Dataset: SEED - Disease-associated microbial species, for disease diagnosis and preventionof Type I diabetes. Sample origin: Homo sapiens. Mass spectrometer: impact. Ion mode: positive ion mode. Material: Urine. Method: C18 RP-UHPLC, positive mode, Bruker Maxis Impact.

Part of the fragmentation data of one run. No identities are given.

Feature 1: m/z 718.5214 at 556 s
MAJOR, > 25 %: m/z 447.3011 389.2581 505.3455 438.2959 563.3886 117.0929 467.3152 621.4279 409.2744 175.1350 496.3406 380.2531 679.4727 233.1790 525.3630 467.8198 438.8019 554.3842 157.1051 351.2319 331.2136 157.1239 313.2049 371.2455 115.0776 186.1292 409.7751
MINOR, ≤ 25 %: m/z 99.0822

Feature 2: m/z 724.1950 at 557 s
MAJOR, > 25 %: m/z 505.3433 389.2574 679.4760 447.3009 563.3880 621.4261 175.1340 186.1268 409.2740 438.2970 117.0920 467.3166 380.2522 331.2147 525.3596 564.3976 496.3379 467.8175 438.7984 313.2045 496.8461 157.1070 721.4993 233.1798 115.0779

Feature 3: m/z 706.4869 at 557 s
MAJOR, > 25 %: m/z 706.4861
MINOR, ≤ 25 %: m/z 703.4868 117.0933 226.9557 703.2428 703.1324 365.1473 702.9874 703.7479 175.1366 233.1786 703.8044 158.9660 115.0765 99.0816 704.5091 108.0868 704.6832 702.8100 703.9831 704.1493 157.1247 704.8751 81.0337 534.5372 505.3446 704.2496 563.3928

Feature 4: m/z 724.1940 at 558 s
MAJOR, > 25 %: m/z 447.2993 438.2948 467.3176 496.3438 563.3864 117.0934 621.4286 679.4744 505.3438 389.2579 409.2753 525.8607 380.2525 175.1353 467.8202 496.8423 554.3833 525.3589 438.7971 351.2339 313.2013 722.4927 331.2127 186.1272 680.4811 583.4077 157.1230

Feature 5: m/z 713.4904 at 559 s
MAJOR, > 25 %: m/z 713.4884
MINOR, ≤ 25 %: m/z 447.3017 438.2946 117.0927 496.3416 389.2547 115.0775 467.3176 186.1266 108.0879 563.3832 679.4765 380.2566 505.3435 525.8690 621.4288 233.1800 409.2743 496.8432 351.2341 467.8136 690.4882 438.8045 313.2050 331.2147 157.1101 554.3798 583.3975

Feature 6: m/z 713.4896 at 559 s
MAJOR, > 25 %: m/z 713.4906
MINOR, ≤ 25 %: m/z 438.2951 467.3185 117.0931 447.3017 389.2561 621.4293 505.3485 496.3391 409.2780 563.3886 115.0777 175.1359 554.3815 108.0876 690.4857 233.1785 690.9932 380.2526 99.0809 679.4653 467.8184 525.3642 186.1256 583.4093 87.0446 496.8414 331.2142

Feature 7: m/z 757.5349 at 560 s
MAJOR, > 25 %: m/z 757.5350
MINOR, ≤ 25 %: m/z 728.5121 447.3064 389.2553 729.0108 725.8475 679.4749 175.1345 621.4261 505.3506 727.5096 754.5098 215.1515 448.3023 503.3341 226.9560

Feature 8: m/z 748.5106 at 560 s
MAJOR, > 25 %: m/z 725.5137 725.8469 726.1801 726.5139
MINOR, ≤ 25 %: m/z 726.8513 713.4868 713.9872 389.2582 714.4990 744.8568 621.4315 117.0900 745.1942 331.2152 727.1851 745.5240 447.2962 505.3403 736.2586 175.1358

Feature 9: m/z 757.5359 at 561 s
MAJOR, > 25 %: m/z 757.5355
MINOR, ≤ 25 %: m/z 505.3434 621.4279 563.3865 389.2570 447.3022 679.4759 117.0930 175.1374 331.2144 737.5163

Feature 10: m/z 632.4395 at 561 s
MAJOR, > 25 %: m/z 632.4434 226.9542
MINOR, ≤ 25 %: m/z 158.9670 629.7504 629.4148 90.9768 630.7128

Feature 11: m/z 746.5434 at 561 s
MAJOR, > 25 %: m/z 725.5130 725.8463 726.1807 726.5125
MINOR, ≤ 25 %: m/z 713.4875 726.8479 713.9938 447.3046 563.3867 117.0912 744.5615 389.2586 505.3405 679.4774 621.4269 744.8544 744.5179 737.5169 331.2137 313.2072 714.4855 233.1788 390.2650 186.1250 226.9544

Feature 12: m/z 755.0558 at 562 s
MAJOR, > 25 %: m/z 117.0921 447.3005 389.2574 621.4293 505.3464 157.1066 175.1354 186.1278 751.5291 563.3925 233.1790 753.5039 737.5125 679.4666 506.3477 99.0818 622.4308 736.2581 331.2167 736.5101 738.5304 313.2052
MINOR, ≤ 25 %: m/z 390.2615 752.1220 751.9179 448.3038

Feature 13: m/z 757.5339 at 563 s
MAJOR, > 25 %: m/z 757.5349
MINOR, ≤ 25 %: m/z 447.3017 563.3873 505.3431 679.4768 389.2579 117.0927 621.4273 175.1358 186.1276 157.1061

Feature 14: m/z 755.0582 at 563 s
MAJOR, > 25 %: m/z 117.0931 447.3027 563.3883 621.4282 505.3432 389.2571 679.4754 175.1357 737.5114 186.1265 233.1790 157.1070 736.2655 751.5329 331.2156 752.5143 448.3056 313.2062 564.3900
MINOR, ≤ 25 %: m/z 680.4781 506.3476 622.4352 751.9124 753.5188 244.1700 738.5214 390.2599

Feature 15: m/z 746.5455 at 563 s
MAJOR, > 25 %: m/z 725.8470 725.5149 726.1825 726.5168
MINOR, ≤ 25 %: m/z 447.2999 505.3429 389.2590 117.0924 726.8479 175.1372 563.3828 713.9935 713.4916 679.4778 186.1264 621.4299 233.1797 737.5149 157.1068 448.3064 744.5239 506.3441 680.4772 744.8608 390.2589 331.2169 445.2907

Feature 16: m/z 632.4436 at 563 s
MAJOR, > 25 %: m/z 632.4434 226.9551
MINOR, ≤ 25 %: m/z 158.9671 630.0872 629.4256 362.9287 629.7523 630.4234 90.9789 520.7958 630.1912

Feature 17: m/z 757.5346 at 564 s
MAJOR, > 25 %: m/z 757.5336
MINOR, ≤ 25 %: m/z 447.3010 621.4311 505.3432 563.3870 389.2572 117.0921 186.1272 175.1354

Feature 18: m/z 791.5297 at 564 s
MAJOR, > 25 %: m/z 757.5326 758.0363 758.5365
MINOR, ≤ 25 %: m/z 759.0389 759.5361

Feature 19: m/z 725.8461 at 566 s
MAJOR, > 25 %: m/z 725.8470
MINOR, ≤ 25 %: m/z 438.2961 467.3149 409.2745 447.3000 525.3600 496.3397 679.4755 438.7983 389.2551 505.3403 380.2531 621.4301 467.8161 554.3817 496.8419 563.3887 583.4056 117.0929 525.8630 351.2303 554.8819 186.1278 175.1361 371.2460 409.7752 583.9057 313.2027

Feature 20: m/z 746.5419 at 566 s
MAJOR, > 25 %: m/z 725.8476 725.5128 726.1838 726.5161
MINOR, ≤ 25 %: m/z 447.3008 505.3452 389.2589 563.3849 117.0931 621.4293 679.4714 726.8484 175.1347 186.1270 737.5129 233.1775 744.8636 506.3481 157.1073 331.2150 313.2033 564.3881 743.5069 371.2445 744.5137 622.4321 448.3037 743.0070

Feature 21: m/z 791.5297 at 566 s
MAJOR, > 25 %: m/z 757.5336 758.0367 758.5369
MINOR, ≤ 25 %: m/z 759.0404 759.5392

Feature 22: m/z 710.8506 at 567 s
MAJOR, > 25 %: m/z 707.5094 108.0877 708.5065 175.1356 707.4686 117.0920 365.1449 707.1609 157.1248 233.1764 447.2977 621.4268 708.1453 707.8196 563.3865 690.4765 137.1089 505.3405 677.9768 679.4800 707.6002 99.0816 390.8590 696.2662
MINOR, ≤ 25 %: m/z 389.2531 688.4756 458.8459 692.4910

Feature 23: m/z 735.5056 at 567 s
MAJOR, > 25 %: m/z 735.5031
MINOR, ≤ 25 %: m/z 732.1485 226.9577 117.0912 732.4906 87.0448 389.2530 115.0755 108.0878 732.2369 731.8129 447.2988 703.4811 233.1789 158.9665 175.1368 699.5125 732.8253 186.1226 661.9633 732.5555 733.5683 715.3406

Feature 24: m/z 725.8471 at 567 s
MAJOR, > 25 %: m/z 725.8474
MINOR, ≤ 25 %: m/z 467.3194 438.2957 496.3406 380.2542 447.2999 409.2747 679.4719 554.3834 389.2591 467.8186 505.3457 525.3635 186.1269 621.4283 117.0936 563.3885 496.8423 438.7999 409.7742 351.2322 583.4059 175.1360 371.2495 525.8663 313.2069 157.1078

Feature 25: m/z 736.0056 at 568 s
MAJOR, > 25 %: m/z 736.0053
MINOR, ≤ 25 %: m/z 734.4941 226.9554 175.1353 117.0911 99.0815 661.4683 233.1809 734.2596 157.1213 158.9671 699.4831 720.5063 661.9572 732.5009 438.3102 621.4333 732.8378 468.3226 690.4753 719.5033 505.3433

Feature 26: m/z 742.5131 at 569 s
MAJOR, > 25 %: m/z 742.5106 725.5103
MINOR, ≤ 25 %: m/z 725.8521 447.3021 117.0932 505.3434 726.1873 563.3883 621.4304 389.2581 737.5188 725.2479 265.9699 679.4662 725.7589 226.9533 313.2035 503.3283 445.2811 115.0766 387.2426 233.1806 506.3545 331.2175 719.5079 740.0232 739.5225 175.1334

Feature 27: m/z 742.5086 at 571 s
MAJOR, > 25 %: m/z 742.5100
MINOR, ≤ 25 %: m/z 725.5108 725.8435 726.1752 739.5176 719.5037 725.2587 505.3421 117.0918 740.4941 87.0453 679.4720 720.0148 726.0107 725.0071 720.5087 563.3919 740.0043 389.2548 265.9694 621.4272 725.7646 739.7609 738.5197 115.0783 157.1054 467.3172 735.4332

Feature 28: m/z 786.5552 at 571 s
MAJOR, > 25 %: m/z 786.5562
MINOR, ≤ 25 %: m/z 784.0384 757.5311 783.7932 758.0359 783.5399 784.2941 784.5430 772.7878 784.2269 486.2760 773.2864 226.9563 505.3427 772.5298 783.8895 447.3013 773.0409 117.0951 785.0467 726.5176 563.3917 784.7926 466.8728 186.1241 534.8654 398.8787 725.5252

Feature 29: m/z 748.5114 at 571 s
MAJOR, > 25 %: m/z 725.8473 725.5114 726.1813 726.5157
MINOR, ≤ 25 %: m/z 726.8500 744.8539 745.1925 745.5247 745.8640

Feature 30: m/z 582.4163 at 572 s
MAJOR, > 25 %: m/z 582.4135
MINOR, ≤ 25 %: m/z 240.9230 158.9669 330.8915 348.9026 308.9121 401.8494 280.9128 90.9751 243.9462 267.1569 226.9541 579.5093

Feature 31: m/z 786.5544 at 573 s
MAJOR, > 25 %: m/z 786.5558
MINOR, ≤ 25 %: m/z 784.0432 784.2906 783.7932 783.5466 447.2979 621.4270 784.5390 505.3428 389.2561 117.0930 563.3887 679.4694 757.5319 784.7922 772.7875 186.1269 758.0352 175.1357

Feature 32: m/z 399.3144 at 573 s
MAJOR, > 25 %: m/z 399.3167
MINOR, ≤ 25 %: m/z 129.9885

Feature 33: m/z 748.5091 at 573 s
MAJOR, > 25 %: m/z 725.8469 725.5124 726.1802 726.5165
MINOR, ≤ 25 %: m/z 745.1956 726.8486 744.8614 745.5253 727.1805

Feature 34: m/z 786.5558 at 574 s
MAJOR, > 25 %: m/z 786.5568
MINOR, ≤ 25 %: m/z 784.0428 505.3438 563.3866 447.3009 783.7911 621.4272 784.2919 784.5447 389.2575 783.5420 117.0925 175.1355

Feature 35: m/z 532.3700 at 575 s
MAJOR, > 25 %: m/z 532.3676
MINOR, ≤ 25 %: m/z 90.9761 158.9678 135.0073

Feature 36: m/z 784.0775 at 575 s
MAJOR, > 25 %: m/z 725.8454 505.3445 447.2984 563.3856 389.2581 621.4293 725.5148 737.5129 726.1821 679.4720 186.1278 175.1376 117.0922 331.2160 157.1060 726.5052 244.1676 233.1793
MINOR, ≤ 25 %: m/z 215.1483 564.3887 506.3476 680.4753 780.5089 99.0807 780.8410

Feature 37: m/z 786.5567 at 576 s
MAJOR, > 25 %: m/z 786.5557
MINOR, ≤ 25 %: m/z 447.3016 505.3432 563.3851 389.2581 117.0922 621.4300 175.1355 784.0403 737.5149 679.4709

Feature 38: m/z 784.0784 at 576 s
MAJOR, > 25 %: m/z 505.3444 447.3013 563.3851 621.4287 389.2567 117.0923 175.1370 737.5164 679.4725 725.5092 725.8434 186.1279 726.1812 157.1061 233.1798 622.4345 506.3520 157.1226 738.5189 564.3868
MINOR, ≤ 25 %: m/z 390.2657 331.2166 215.1486 99.0816 726.5178 429.2944 313.2036

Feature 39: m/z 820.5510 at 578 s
MAJOR, > 25 %: m/z 786.5557 787.0577 787.5595
MINOR, ≤ 25 %: m/z 788.0597 817.5763 788.5634 785.5511

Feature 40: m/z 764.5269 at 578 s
MAJOR, > 25 %: m/z 764.5236 762.0284 761.7797 761.5240 762.5319 762.2783
MINOR, ≤ 25 %: m/z 725.5071 226.9551 745.1953 725.8535 762.7797 750.7723 726.1923 745.5350 175.1351 216.9271 751.7008 157.1234 744.8553 751.0201 747.5203 690.4863 763.0237 115.0783 751.2797 87.0459 117.0916 744.5198

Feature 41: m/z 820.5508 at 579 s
MAJOR, > 25 %: m/z 786.5562 787.0584 787.5586
MINOR, ≤ 25 %: m/z 788.0610 788.5635 817.5742 817.9130 785.5435 818.2398

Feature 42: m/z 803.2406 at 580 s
MAJOR, > 25 %: m/z 803.2366
MINOR, ≤ 25 %: m/z 771.5299 801.5440 784.2974 226.9532 784.0443 783.5399 447.2917 725.8355 773.0438 772.7896 772.0206 772.5385 800.5295 783.7869 409.2725 800.8815 725.5223 117.0921 496.3443 265.9644 438.2942 583.4019 801.0361 467.3159 800.0284 87.0458 726.1882

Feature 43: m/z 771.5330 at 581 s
MAJOR, > 25 %: m/z 771.5323
MINOR, ≤ 25 %: m/z 725.5137 725.8491 226.9547 726.1841 769.5344 769.1968 621.4278 447.2991 768.8615 563.3821 737.5173 505.3440 726.5182 175.1353 389.2605 679.4677 117.0930 157.1049 745.2027 745.5285 726.8488 751.2721 769.8776 751.0244 158.9674 748.5358 362.9340

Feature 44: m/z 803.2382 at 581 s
MAJOR, > 25 %: m/z 803.2403
MINOR, ≤ 25 %: m/z 771.5292 772.0323 772.5359 783.7943 772.7811 784.5474 226.9573 784.2998 496.8429 783.5337 784.0293 186.1250 801.5390 117.0932 525.3654 773.0405 438.2941 800.5377 554.3892 409.2725 795.5698 725.8441 505.3394 773.5377 784.7980 761.7750 525.8698

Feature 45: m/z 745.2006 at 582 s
MAJOR, > 25 %: m/z 725.8480 725.5123 726.1821 745.1965
MINOR, ≤ 25 %: m/z 726.5156 726.8545 725.7535 725.2480 727.1858

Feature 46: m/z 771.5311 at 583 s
MAJOR, > 25 %: m/z 771.5308
MINOR, ≤ 25 %: m/z 725.8456 226.9544 725.5127 726.1813 769.5341 769.1990 745.1967 745.5235 726.5106 768.8583 505.3443 751.0215 158.9673 748.5336 769.9258 447.3030 769.8610 745.8641 362.9334 726.8510 679.4728 737.5146 117.0930 749.0298 563.3844 769.3000 768.5081

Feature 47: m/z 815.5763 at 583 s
MAJOR, > 25 %: m/z 815.5778
MINOR, ≤ 25 %: m/z 786.5540 787.0585 787.5536 812.5471 447.3009 226.9547 389.2590 794.8066 505.3448 795.2880 117.0921 737.5194 785.5498 157.1056 795.0550 813.3608 773.0300 506.3458 621.4342 795.5532 175.1337 813.4727 244.1717 726.1797 783.7947 564.3845

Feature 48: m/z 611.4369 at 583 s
MAJOR, > 25 %: m/z 611.4348
MINOR, ≤ 25 %: m/z 608.1788 608.4252 608.6741 158.9655 609.4321 337.1161 226.9557 609.0894 608.7720 609.7747 607.9238 362.8375

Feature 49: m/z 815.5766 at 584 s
MAJOR, > 25 %: m/z 815.5782
MINOR, ≤ 25 %: m/z 786.5544 787.0591 505.3456 795.5527 563.3843 679.4756 175.1357 117.0924 737.5135 447.2977 794.7940 389.2619 233.1801 787.5647 795.0486 186.1280

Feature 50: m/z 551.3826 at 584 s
MAJOR, > 25 %: m/z 551.3804
MINOR, ≤ 25 %: m/z 90.9773 216.9235 548.5543 549.5236 240.9203 337.1063

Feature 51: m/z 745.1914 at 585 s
MAJOR, > 25 %: m/z 725.8452 725.5118 745.1942 726.1802
MINOR, ≤ 25 %: m/z 726.5168 726.8511 725.2527 725.7654 743.5109 725.0014
